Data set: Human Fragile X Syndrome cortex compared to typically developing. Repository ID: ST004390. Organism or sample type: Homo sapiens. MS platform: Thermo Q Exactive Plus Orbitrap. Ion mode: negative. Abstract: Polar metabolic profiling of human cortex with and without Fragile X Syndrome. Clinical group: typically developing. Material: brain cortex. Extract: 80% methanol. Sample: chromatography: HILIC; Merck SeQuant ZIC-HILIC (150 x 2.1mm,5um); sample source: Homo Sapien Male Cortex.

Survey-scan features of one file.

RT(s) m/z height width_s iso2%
318 94.979 1.2e6 17 -
318 106.040 1.1e6 6 -
318 250.039 6.1e5 27 -
318 107.035 5.2e5 4 -
319 91.039 1.4e6 23 -
321 89.033 4.8e5 6 -
322 130.086 3.0e7 33 -
322 226.083 9.6e5 24 -
324 90.026 8.7e6 16 -
324 89.020 2.0e6 11 -
324 270.976 1.6e6 20 -
324 288.986 8.7e5 20 -
324 88.996 6.4e5 6 -
324 192.997 4.7e5 18 -
324 115.020 4.6e5 21 -
324 269.979 4.0e5 20 -
325 89.031 6.6e5 6 -
327 187.041 5.7e7 20 -
327 186.045 1.4e7 20 26
327 955.913 4.7e5 10 -
327 221.012 1.3e6 16 6
328 89.023 2.7e8 11 -
328 91.027 1.9e6 23 -
328 87.007 1.0e6 23 -
329 172.061 7.5e5 25 -
329 187.032 3.9e5 4 -
331 89.031 5.7e5 7 -
331 89.051 3.8e5 11 -
332 90.026 7.2e6 9 -
332 89.014 5.8e5 6 -
332 89.029 4.0e5 13 -
334 94.979 1.3e6 11 -
334 89.026 9.9e5 16 -
335 208.072 9.0e5 28 -
335 166.053 7.2e5 83 -
336 106.040 1.1e6 6 -
336 184.097 3.9e5 21 -
338 129.038 1.4e6 17 -
339 112.050 1.3e6 10 -
341 89.023 6.9e7 9 -
341 217.083 4.1e6 34 -
341 76.969 4.9e5 6 -
344 116.070 5.1e5 20 -
345 267.074 4.5e6 22 -
348 128.034 3.1e7 27 1
348 176.056 5.6e5 23 -
349 89.023 4.2e7 7 -
349 882.871 7.9e6 20 5
349 948.917 2.0e6 27 7
349 112.050 1.9e6 13 -
349 103.039 9.4e5 9 -
349 157.122 9.2e5 14 -
349 116.070 5.3e5 4 -
351 148.043 2.9e6 19 5
354 187.041 3.1e7 6 -
355 76.969 6.1e5 10 -
355 88.039 3.9e5 11 -
355 98.099 3.7e5 9 -
356 203.082 6.1e6 19 -
356 116.070 3.7e5 19 -
358 881.875 5.4e5 27 -
358 144.029 3.8e5 7 -
359 819.875 7.2e6 30 4
359 91.099 3.7e5 10 -
361 89.023 2.7e7 10 -
362 124.990 6.6e5 4 -
365 192.033 2.4e6 22 5
365 199.072 9.4e5 22 -
365 144.029 5.2e5 4 -
369 89.023 2.4e7 9 -
369 146.045 2.2e6 17 -
372 129.018 4.5e5 6 -
374 945.874 3.1e6 19 9
375 189.040 2.4e6 20 -
375 112.050 1.8e6 40 -
375 157.122 8.7e5 35 -
375 102.055 6.3e5 9 -
380 124.990 1.4e7 19 5
380 94.979 2.8e6 117 -
380 126.904 1.3e6 22 -
381 163.060 1.7e6 12 -
382 76.969 8.8e5 23 -
384 126.986 5.9e5 7 -
385 158.045 6.3e5 22 -
387 89.023 1.9e7 12 -
387 243.062 1.3e6 17 1
387 277.025 4.5e5 11 6
391 90.026 7.3e5 16 -
391 166.053 6.1e5 30 -
394 187.097 4.9e5 35 -
394 344.067 4.9e5 19 6
395 116.071 1.2e7 19 1
395 157.122 8.6e5 118 -
397 89.023 1.7e7 6 -
397 108.019 7.5e5 22 -
398 151.025 4.1e7 26 -
400 325.042 6.9e5 16 -
400 173.007 5.8e5 23 -
401 152.022 6.1e5 24 -
401 102.055 5.5e5 6 -
403 152.995 2.1e6 17 -
404 89.023 1.7e7 9 -
404 106.040 7.7e5 13 -
406 76.969 8.7e5 14 -
406 102.055 5.6e5 6 -
407 191.019 7.6e5 22 -
408 89.023 1.3e7 6 -
410 129.018 8.3e5 19 -
411 112.050 1.4e6 11 -
411 102.055 5.2e5 6 -
411 282.085 4.3e5 20 -
413 114.055 5.5e6 19 -
416 179.055 1.4e6 17 -
416 76.969 8.4e5 6 -
416 204.087 6.3e5 14 -
417 259.130 6.2e5 20 -
418 245.114 7.6e5 29 5
418 202.048 5.5e5 23 -
418 102.055 4.4e5 6 -
418 216.099 4.2e5 19 -
419 383.123 1.5e6 13 3
420 180.066 1.6e7 17 1
420 89.023 1.3e7 10 -
420 112.050 1.1e6 9 -
420 354.032 8.6e5 14 -
420 175.072 8.2e5 23 -
420 149.045 8.0e5 17 -
420 401.157 6.8e5 15 -
420 264.077 3.9e5 12 36
421 105.018 1.6e6 19 -
421 265.074 1.5e6 13 2
421 172.957 4.8e5 43 -
421 128.034 4.6e5 19 -
423 311.116 1.4e6 13 2
423 222.044 6.3e5 18 7
423 333.013 4.8e5 15 3
424 151.060 3.3e6 19 -
426 283.069 8.6e5 17 -
427 89.023 1.2e7 7 -
427 205.082 7.0e5 22 -
430 295.084 9.0e5 14 3
430 101.023 4.4e5 9 -
431 383.114 8.2e5 13 5
433 171.077 4.9e5 24 -
434 101.023 4.0e5 9 -
436 76.969 8.9e5 30 -
436 166.053 5.1e5 22 -
437 106.040 4.0e5 7 -
439 75.007 4.0e5 12 -
440 135.029 1.7e7 20 1
443 166.053 4.8e5 36 -
444 112.050 1.3e6 25 -
444 303.058 4.4e5 13 -
444 239.003 4.2e5 20 4
446 89.023 1.4e7 14 -
446 323.079 1.4e6 15 -
446 102.055 7.1e5 22 -
449 413.072 5.6e5 13 -
450 245.043 6.0e6 13 2
452 167.020 2.1e7 20 -
452 335.050 4.6e6 15 2
455 89.023 1.4e7 13 -
455 173.008 2.2e6 47 -
455 112.050 1.5e6 15 -
455 133.013 4.9e5 19 -
456 76.969 9.0e5 22 -
456 369.121 5.3e5 13 -
456 324.099 3.8e5 13 -
457 325.095 1.4e6 12 3
457 252.055 4.5e5 13 5
460 102.055 4.9e5 6 -
460 179.055 4.3e5 25 -
463 181.071 7.6e6 19 1
465 230.067 4.1e5 19 -
465 106.040 4.1e5 10 -
466 371.137 2.3e6 16 3
466 355.105 1.1e6 13 -
468 112.050 1.3e6 7 -
468 195.810 7.2e5 26 -
468 370.140 6.0e5 16 -
468 199.804 5.0e5 26 -
469 197.807 9.8e5 26 -
469 102.055 5.8e5 24 -
469 290.088 9.1e5 13 2
470 217.048 7.2e6 16 35
470 285.046 5.5e5 13 -
471 399.131 2.3e6 16 4
471 398.135 5.9e5 16 -
472 101.023 6.9e5 13 -
472 429.142 5.4e5 14 -
473 308.099 8.9e6 14 2
473 245.043 8.3e6 17 33
473 88.039 2.9e6 6 -
473 209.066 1.8e6 19 -
473 145.013 1.7e6 16 -
473 119.034 1.1e6 17 -
473 87.007 6.4e5 13 -
473 80.915 5.7e5 20 -
475 89.023 1.5e7 23 -
476 427.126 8.1e5 14 -
476 78.918 4.7e5 9 -
476 99.007 4.3e5 7 -
476 457.137 4.2e5 13 5
478 118.050 4.6e6 13 -
478 226.996 2.6e6 27 37
478 275.054 2.2e6 16 34
478 142.998 8.8e5 13 -
478 162.838 6.6e5 21 -
478 129.018 4.5e5 14 -
478 239.077 4.4e5 17 7
478 191.067 4.1e5 17 -
479 160.841 7.1e5 21 -
480 154.061 1.9e7 14 -
480 292.072 1.3e6 16 36
480 197.021 7.6e5 20 -
480 89.042 4.8e5 6 -
480 74.023 4.3e5 17 -
481 242.080 2.4e6 16 1
482 171.006 3.3e6 20 -
482 215.032 2.9e6 16 35
482 346.056 1.4e6 25 2
482 256.096 1.0e6 20 -
482 318.096 1.0e6 20 3
482 142.998 9.9e5 6 -
482 93.044 4.6e5 9 -
483 88.039 2.0e7 7 -
483 89.023 1.6e7 7 -
483 202.071 1.5e6 14 -
483 230.013 6.6e5 15 4
483 204.033 5.1e5 13 -
484 231.098 7.5e5 23 -
486 76.969 6.9e5 13 -
486 166.038 4.5e5 11 -
486 127.050 3.8e5 6 -
488 165.040 9.7e6 17 -
488 387.165 1.3e6 13 3
488 208.985 3.9e5 27 -
488 353.090 6.8e5 13 -
489 88.039 3.0e7 11 -
489 93.033 1.3e6 17 -
489 142.998 1.1e6 16 -
489 247.059 4.5e5 13 -
490 130.061 8.7e6 19 -
492 218.067 4.2e6 24 -
492 102.055 5.4e5 9 -
493 112.050 2.2e6 13 -
493 76.969 8.2e5 7 -
493 283.114 7.5e5 11 -
493 124.006 6.7e5 4 -
495 219.070 3.7e5 23 -
496 211.082 8.8e5 27 -
496 144.066 5.1e5 6 -
496 299.025 7.3e5 13 -
498 88.039 2.4e7 6 -
498 94.979 2.3e6 34 -
498 112.050 2.1e6 10 -
498 298.113 4.5e5 10 -
499 195.050 4.9e7 13 1
499 146.064 2.2e6 14 -
499 383.100 1.7e6 13 4
499 131.045 1.1e6 6 -
499 415.127 1.1e6 10 4
500 145.061 3.8e7 16 1
500 127.050 4.2e6 16 -
500 128.034 3.7e6 14 -
500 130.086 2.7e6 84 -
500 116.070 1.5e6 6 -
501 399.095 1.9e6 9 3
501 294.029 1.1e6 14 5
501 398.099 5.2e5 9 -
502 109.039 4.6e5 14 -
502 443.121 4.9e5 13 -
503 188.056 1.8e7 20 1
503 170.045 6.6e5 20 -
503 87.007 6.3e5 4 -
503 167.043 4.3e5 16 -
503 377.002 3.9e5 11 -
505 161.045 3.1e6 23 1
505 76.969 8.6e5 10 -
505 106.040 8.2e5 9 -
505 144.066 7.2e5 7 -
506 89.023 1.2e7 9 -
507 200.056 2.3e6 27 -
507 112.050 1.6e6 6 -
507 116.070 1.4e6 10 -
507 271.004 7.7e5 17 -
509 124.006 3.5e7 18 5
509 379.069 1.5e6 11 4
509 93.033 1.4e6 9 -
509 79.956 1.1e6 11 -
509 300.040 8.8e5 10 5
509 249.022 5.5e5 16 -
509 174.016 5.4e5 16 -
509 182.045 5.4e5 27 -
510 175.024 4.3e7 14 1
510 130.050 1.4e6 4 -
510 87.007 1.2e6 7 -
510 114.018 6.0e5 7 -
510 378.073 3.7e5 13 -
511 359.043 1.5e6 9 -
512 115.002 2.2e6 13 -
512 96.968 4.5e5 9 -
512 358.047 3.8e5 10 -
515 89.023 9.6e6 7 -
515 93.033 1.3e6 4 -
516 88.039 3.4e6 9 -
516 94.979 2.3e6 9 -
516 104.034 7.1e5 6 -
516 350.073 5.2e5 11 -
516 174.031 4.8e5 7 -
517 76.969 8.4e5 4 -
517 96.968 7.9e5 6 -
519 89.023 1.3e7 4 -
519 176.044 1.3e6 9 -
519 431.091 9.4e5 20 -
519 174.032 8.9e5 9 -
519 156.066 3.8e5 30 -
520 114.018 2.9e6 6 -
520 94.979 2.4e6 10 -
520 112.039 9.5e5 9 -
522 89.023 9.5e6 6 -
522 382.102 4.8e5 39 -
522 174.027 3.8e5 13 -
522 306.077 6.0e6 22 -
523 93.033 1.5e6 11 -
523 74.023 5.8e5 9 -
524 115.002 2.0e6 8 -
524 174.015 4.0e5 8 -
526 174.062 4.4e5 10 -
526 146.050 4.0e5 7 -
527 174.114 4.2e5 4 -
529 128.034 1.2e7 13 -
529 104.034 1.8e6 6 -
529 78.958 1.4e6 18 -
530 214.048 1.7e7 20 -
530 102.055 9.0e6 25 -
530 94.979 1.9e6 7 -
530 174.048 1.7e6 11 -
530 131.053 1.1e6 24 -
530 173.965 4.8e5 23 -
532 146.045 7.1e7 24 1
532 88.039 7.6e6 16 -
532 114.018 5.1e6 16 -
532 174.032 1.7e6 16 -
532 124.006 1.6e6 7 -
532 96.968 1.2e6 16 -
532 182.058 1.1e6 24 -
532 129.038 7.0e5 24 -
532 168.027 6.6e5 27 -
532 244.059 5.2e5 19 -
533 157.122 8.9e5 38 -
534 174.040 2.5e8 25 1
534 130.050 1.8e7 25 -
534 156.029 3.0e6 25 -
534 112.039 1.8e6 21 -
534 74.023 1.2e6 16 -
534 175.037 1.0e6 25 -
536 115.002 2.4e6 4 -
537 146.039 4.2e5 10 -
539 89.023 1.2e7 6 -
539 174.048 1.6e6 10 -
539 300.049 4.9e5 25 -
540 115.003 2.3e6 11 -
540 174.017 5.7e5 9 -
541 89.023 1.1e7 14 -
541 131.082 2.3e6 18 -
541 174.087 1.2e6 20 -
541 117.018 6.5e5 6 -
541 240.118 5.6e5 17 -
544 239.115 5.2e6 16 -
544 426.023 1.1e6 21 -
544 132.032 5.8e5 6 -
544 106.040 4.1e5 6 -
546 89.023 9.5e6 9 -
547 132.029 3.2e7 21 1
547 171.006 2.1e6 17 -
547 116.071 1.0e6 9 -
549 186.040 1.4e6 19 -
550 287.050 6.7e5 12 -
551 89.023 8.7e6 6 -
551 115.003 1.1e6 7 -
551 102.055 8.7e5 7 -
551 76.969 8.0e5 7 -
553 273.038 2.7e6 17 2
553 606.075 7.9e5 22 -
554 112.039 1.7e6 22 -
556 73.028 7.8e5 12 -
556 190.017 4.2e5 23 -
557 94.979 2.3e6 24 -
557 116.071 1.1e6 29 -
557 102.055 6.9e5 9 -
557 78.958 4.8e5 14 -
559 140.011 6.8e5 6 -
560 117.018 6.9e6 20 -
562 147.029 4.1e6 17 1
562 112.050 1.0e6 16 -
562 233.078 5.3e5 23 -
563 129.018 1.5e6 22 -
563 78.958 1.3e6 4 -
563 87.007 5.5e5 9 -
